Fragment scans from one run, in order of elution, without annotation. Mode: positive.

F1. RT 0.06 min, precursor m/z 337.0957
m/z: 267.1620; 258.8944; 229.0716; 150.0607; 105.0312
Intensity: 34; 32; 35; 35; 100

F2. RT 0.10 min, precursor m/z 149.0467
m/z: 125.0345; 105.0275
Intensity: 33; 100

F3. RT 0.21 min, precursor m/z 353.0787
m/z: 340.0085; 321.0502; 296.0315; 281.0697; 279.0417; 277.0101; 275.9367; 274.0789; 273.0700; 272.0660; 264.0629; 263.0571; 255.9557; 254.0471; 250.9328; 249.9529; 246.9399; 244.9845; 242.0556; 234.9531; 233.0515; 229.0151; 228.9931; 225.0069; 219.0250; 204.9959; 201.0310; 200.0436; 191.0358; 184.0299; 170.0320; 155.0230; 134.0203; 122.9201; 98.9695; 98.0255
Intensity: 4; 4; 4; 22; 4; 7; 4; 4; 8; 100; 4; 9; 3; 4; 4; 3; 7; 5; 16; 4; 4; 4; 5; 7; 4; 3; 3; 13; 12; 3; 3; 5; 4; 3; 3; 4

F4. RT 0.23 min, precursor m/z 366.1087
m/z: 366.1090; 204.0544; 203.0512; 186.0437; 185.0404
Intensity: 62; 8; 100; 3; 48

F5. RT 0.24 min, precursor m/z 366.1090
m/z: 366.1090; 204.0548; 203.0512; 186.0427; 185.0400
Intensity: 82; 8; 100; 4; 46

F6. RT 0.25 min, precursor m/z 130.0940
m/z: 130.0944; 113.0828; 112.0831; 84.0392
Intensity: 100; 3; 79; 7

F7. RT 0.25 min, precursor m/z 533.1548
m/z: 443.1242; 441.0904; 381.0627; 365.0930; 363.1028; 362.0975; 361.0699; 355.1083; 354.1045; 353.0921; 337.1086; 321.0475; 291.0387; 281.0708; 274.0718; 273.0802; 272.0659; 263.0602; 249.0411; 209.0521; 200.0447; 191.0384; 159.0743; 145.0462
Intensity: 18; 3; 3; 4; 10; 100; 5; 7; 15; 10; 5; 4; 4; 50; 3; 13; 28; 3; 3; 5; 9; 10; 3; 4

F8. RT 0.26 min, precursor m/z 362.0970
m/z: 362.0961; 335.0911; 323.0839; 282.0751; 281.0706; 280.0600; 279.0398; 273.0733; 272.0622; 263.0606; 261.0299; 255.0739; 245.0515; 244.0789; 234.9876; 219.0135; 209.0493; 204.0550; 203.0519; 200.0429; 198.0953; 192.0565; 191.0381; 186.9649; 185.0404; 183.0498; 164.0732; 163.0594; 155.0264; 150.0808; 146.0507; 145.0467; 128.0380; 127.0344; 97.0207; 85.0233
Intensity: 14; 6; 5; 6; 67; 9; 9; 10; 20; 6; 10; 4; 5; 4; 4; 6; 16; 5; 100; 30; 8; 4; 20; 4; 58; 8; 9; 44; 4; 4; 5; 62; 6; 39; 8; 14

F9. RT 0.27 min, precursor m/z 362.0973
m/z: 362.0961; 339.0776; 321.0511; 289.0968; 282.0711; 281.0706; 279.0375; 273.0898; 272.0650; 263.0610; 249.0265; 237.0302; 232.0793; 209.0502; 205.0698; 203.0514; 201.0604; 200.0415; 198.0954; 191.0372; 185.0394; 182.0348; 180.0878; 164.0794; 164.0613; 163.0722; 163.0576; 145.0462; 129.0436; 128.0374; 127.0342; 117.0527; 115.0359; 109.0217; 97.0258; 85.0224
Intensity: 22; 7; 6; 4; 8; 92; 9; 7; 27; 8; 9; 9; 11; 13; 6; 100; 5; 51; 6; 22; 39; 6; 19; 9; 7; 57; 62; 80; 5; 8; 29; 4; 5; 4; 13; 34

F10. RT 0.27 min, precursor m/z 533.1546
m/z: 443.1270; 441.0921; 438.0573; 399.0748; 397.0444; 365.1387; 364.0931; 362.0982; 361.0893; 354.1129; 353.0878; 351.0648; 337.0997; 282.0722; 281.0704; 277.0004; 272.0662; 200.0402; 191.0397; 189.1224; 148.0599
Intensity: 18; 7; 3; 3; 7; 3; 3; 100; 4; 6; 4; 3; 8; 6; 49; 10; 16; 5; 5; 4; 3

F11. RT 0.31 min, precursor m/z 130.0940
m/z: 130.0945; 128.0196; 113.0867; 112.0837; 84.0398
Intensity: 100; 2; 4; 57; 3

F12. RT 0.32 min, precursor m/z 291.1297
m/z: 291.1309; 271.2779; 262.9903; 256.0977; 254.0974; 238.0820; 237.0223; 232.0782; 231.0948; 228.1087; 219.9659; 214.0728; 209.0152; 206.9920; 203.0202; 202.0418; 200.0410; 197.9945; 191.0203; 190.0312; 184.1989; 179.0642; 176.1204; 175.1138; 159.0716; 145.0442; 139.0345; 134.0307; 131.0490; 130.0506; 129.0525; 115.0793; 113.0577; 107.0649; 97.0268; 84.0340
Intensity: 100; 5; 7; 5; 7; 10; 7; 7; 6; 8; 7; 6; 5; 7; 9; 5; 6; 10; 8; 8; 6; 9; 7; 17; 7; 6; 5; 7; 5; 6; 15; 7; 5; 7; 6; 6

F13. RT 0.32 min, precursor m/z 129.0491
m/z: 129.0490; 119.0151; 117.0235; 112.0827; 111.0750; 110.9711; 101.0192; 100.0052; 86.0505; 85.0210; 84.0396; 78.9868
Intensity: 100; 1; 1; 17; 1; 1; 1; 1; 1; 2; 18; 1

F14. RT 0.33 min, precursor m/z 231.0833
m/z: 231.0830; 229.1594; 229.1368; 213.0411; 201.9834; 201.0040; 197.0668; 193.0268; 186.0402; 185.9852; 184.1009; 181.0355; 180.0735; 174.0638; 171.0431; 167.9723; 167.0168; 159.0686; 154.0733; 152.1129; 141.0498; 140.0626; 127.0141; 118.9403; 116.0694; 115.0820; 105.0292
Intensity: 100; 9; 5; 5; 6; 6; 5; 11; 5; 6; 36; 5; 8; 9; 7; 5; 8; 7; 6; 9; 5; 6; 5; 5; 6; 5; 19

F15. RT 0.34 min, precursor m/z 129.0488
m/z: 129.0489; 102.0525; 101.0517; 101.0247; 86.9722; 84.0403; 83.9405
Intensity: 100; 5; 4; 5; 3; 36; 3

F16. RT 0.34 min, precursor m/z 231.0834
m/z: 231.0837; 229.1458; 218.0674; 215.0925; 212.0918; 207.0554; 206.9967; 206.9565; 202.0711; 202.0210; 189.0247; 188.1180; 183.9534; 176.9679; 172.0930; 172.0317; 170.0750; 158.9640; 154.0845; 154.0352; 142.0796; 140.0889; 136.0246; 128.9428; 127.0915; 119.0285; 116.9548; 111.9747; 105.0279; 90.0501
Intensity: 100; 14; 7; 6; 5; 7; 11; 6; 5; 6; 15; 10; 10; 9; 6; 8; 5; 9; 10; 6; 8; 8; 8; 8; 10; 12; 6; 5; 8; 7

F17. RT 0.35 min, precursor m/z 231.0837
m/z: 231.0843; 217.1429; 213.0560; 201.9732; 201.0359; 200.1002; 198.9848; 195.0639; 192.9999; 190.1922; 190.0897; 189.0005; 186.1178; 179.0806; 179.0289; 176.9827; 172.9508; 170.0352; 158.0898; 150.0067; 148.9918; 142.0475; 126.0502; 125.0225; 120.9530; 111.9805; 100.0726; 87.0300; 84.0789
Intensity: 100; 9; 12; 11; 9; 12; 9; 13; 9; 12; 9; 19; 19; 11; 13; 11; 9; 15; 15; 15; 14; 12; 8; 9; 13; 10; 11; 11; 13

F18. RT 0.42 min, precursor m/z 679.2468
m/z: 590.9909; 570.0923; 527.0068; 515.9428; 479.0430; 440.0290; 397.9533; 367.1439; 366.1374; 365.1349; 363.1121; 338.1072; 337.1062; 335.0861; 216.9598; 185.0063
Intensity: 4; 3; 3; 3; 4; 4; 3; 6; 20; 100; 3; 8; 40; 3; 3; 3

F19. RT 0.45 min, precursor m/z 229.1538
m/z: 229.1530; 218.0368; 214.1181; 211.1137; 211.0639; 204.9663; 198.0312; 196.1359; 190.9572; 187.9212; 185.9920; 184.0590; 178.0589; 170.0807; 161.0115; 160.9876; 160.0508; 149.0581; 142.0820; 131.9705; 128.9521; 125.0578; 105.9360; 105.0292
Intensity: 100; 4; 6; 4; 5; 6; 7; 6; 7; 5; 5; 9; 4; 4; 3; 3; 4; 27; 6; 6; 5; 3; 4; 7

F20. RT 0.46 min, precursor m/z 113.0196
m/z: 113.0190; 90.9442
Intensity: 100; 5

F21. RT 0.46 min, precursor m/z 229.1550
m/z: 229.1526; 227.1284; 213.0437; 210.1189; 185.0352; 184.0607; 182.9558; 177.0408; 176.0321; 174.0853; 171.0648; 169.0472; 167.0753; 163.9381; 159.9611; 149.0561; 146.9601; 142.0776; 135.9347; 131.9657; 130.9753; 113.9625; 97.0311
Intensity: 100; 10; 5; 5; 5; 7; 6; 8; 7; 11; 6; 10; 9; 13; 9; 64; 8; 9; 18; 7; 5; 6; 13

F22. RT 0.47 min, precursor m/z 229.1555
m/z: 229.1530; 209.0724; 208.0368; 206.9611; 204.9937; 204.9582; 188.0127; 186.9603; 184.0602; 168.0677; 167.0695; 163.9357; 162.0019; 158.9704; 151.0616; 150.0617; 149.0563; 148.9483; 142.0835; 139.0472; 131.9715; 114.9697; 113.9611; 105.0228; 83.0833
Intensity: 100; 7; 9; 7; 5; 8; 9; 9; 16; 5; 12; 9; 7; 5; 5; 7; 51; 8; 16; 7; 5; 8; 9; 7; 9

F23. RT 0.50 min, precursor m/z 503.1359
m/z: 503.1352; 458.0500; 406.0290; 392.0312; 373.9260; 367.0673; 363.9471; 361.0692; 357.0610; 342.0866; 341.0863; 325.1067; 313.0831; 307.1076; 306.0868; 301.0996; 287.1103; 286.9107; 265.0592; 264.0207; 249.0531; 217.1076; 205.0678; 177.0158; 163.0603; 162.9695; 133.0442
Intensity: 100; 4; 3; 4; 3; 3; 7; 6; 4; 7; 31; 3; 4; 5; 5; 5; 4; 5; 7; 3; 4; 4; 3; 8; 9; 3; 3

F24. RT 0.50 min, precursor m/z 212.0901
m/z: 212.0872; 199.9974; 186.9949; 180.9986; 150.0599; 149.0574; 145.9822; 145.0054; 137.0553; 129.9889; 126.0519; 105.0304; 103.0360
Intensity: 77; 7; 5; 5; 5; 100; 6; 7; 6; 7; 10; 42; 8

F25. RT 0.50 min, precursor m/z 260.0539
m/z: 260.0527; 255.0325; 252.0560; 234.0993; 233.0298; 230.9475; 216.1238; 207.0913; 198.1932; 197.0660; 197.0345; 191.0210; 183.1420; 182.0359; 179.0334; 171.0793; 164.9847; 163.0324; 160.0380; 158.9921; 144.0625; 133.0994; 133.0606; 127.0381; 106.0284; 100.0453
Intensity: 100; 27; 31; 45; 24; 22; 21; 37; 26; 49; 30; 41; 24; 27; 26; 24; 45; 33; 30; 35; 20; 36; 20; 63; 21; 30

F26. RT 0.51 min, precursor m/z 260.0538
m/z: 260.0517; 243.0552; 237.0321; 227.9421; 219.0204; 215.0596; 190.0100; 181.0501; 173.0130; 169.0419; 164.0072; 161.9974; 155.0407; 141.0499; 127.0298
Intensity: 76; 50; 37; 59; 48; 41; 52; 48; 67; 61; 35; 83; 70; 59; 100

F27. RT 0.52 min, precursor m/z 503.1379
m/z: 503.1353; 446.0464; 415.0243; 405.0130; 403.0953; 402.0534; 399.0948; 395.0394; 386.0633; 386.0175; 341.0879; 340.1056; 340.0782; 334.0037; 330.0639; 325.1215; 325.0935; 325.0036; 323.0764; 321.0612; 299.9778; 297.1244; 295.9604; 291.0678; 288.9818; 287.0708; 271.0497; 260.0483; 251.9297; 189.0761; 180.0279; 179.0200; 178.0258; 177.0090; 161.0169; 145.0405
Intensity: 100; 2; 1; 1; 2; 1; 3; 1; 1; 1; 15; 2; 2; 2; 1; 1; 1; 2; 2; 1; 2; 1; 1; 2; 2; 1; 1; 2; 2; 1; 1; 1; 2; 3; 2; 2

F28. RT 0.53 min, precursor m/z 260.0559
m/z: 241.0622; 237.0265; 235.0001; 233.0737; 230.0818; 225.1367; 219.0052; 217.1580; 217.0924; 216.0889; 215.0326; 214.0372; 195.9892; 195.0515; 193.0245; 191.0220; 179.0344; 172.9991; 172.9200; 130.0533; 107.0780; 103.0662; 98.9814; 97.0258
Intensity: 87; 65; 57; 42; 80; 57; 65; 100; 50; 70; 67; 40; 60; 55; 48; 45; 87; 42; 62; 82; 65; 82; 52; 52

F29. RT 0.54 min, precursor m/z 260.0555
m/z: 243.1297; 240.9943; 235.9759; 226.9862; 203.0254; 199.0887; 194.1160; 191.0130; 172.9689; 167.0652; 155.0015; 141.0291; 128.9819; 127.0354; 99.0780; 97.0277
Intensity: 100; 43; 64; 52; 36; 70; 41; 61; 41; 52; 59; 91; 45; 75; 57; 82

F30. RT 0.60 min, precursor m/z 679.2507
m/z: 622.0463; 572.4039; 561.1525; 381.1060; 376.9812; 367.1436; 366.1383; 365.1384; 352.0407; 349.9318; 338.1034; 337.1446; 337.1056; 325.1993; 275.0274
Intensity: 4; 3; 3; 3; 5; 5; 27; 100; 3; 3; 5; 4; 68; 4; 3

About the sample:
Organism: Homo sapiens
Instrument: maXis
Material: skin
Clinical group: healthy
Dataset: DrugMetabolism
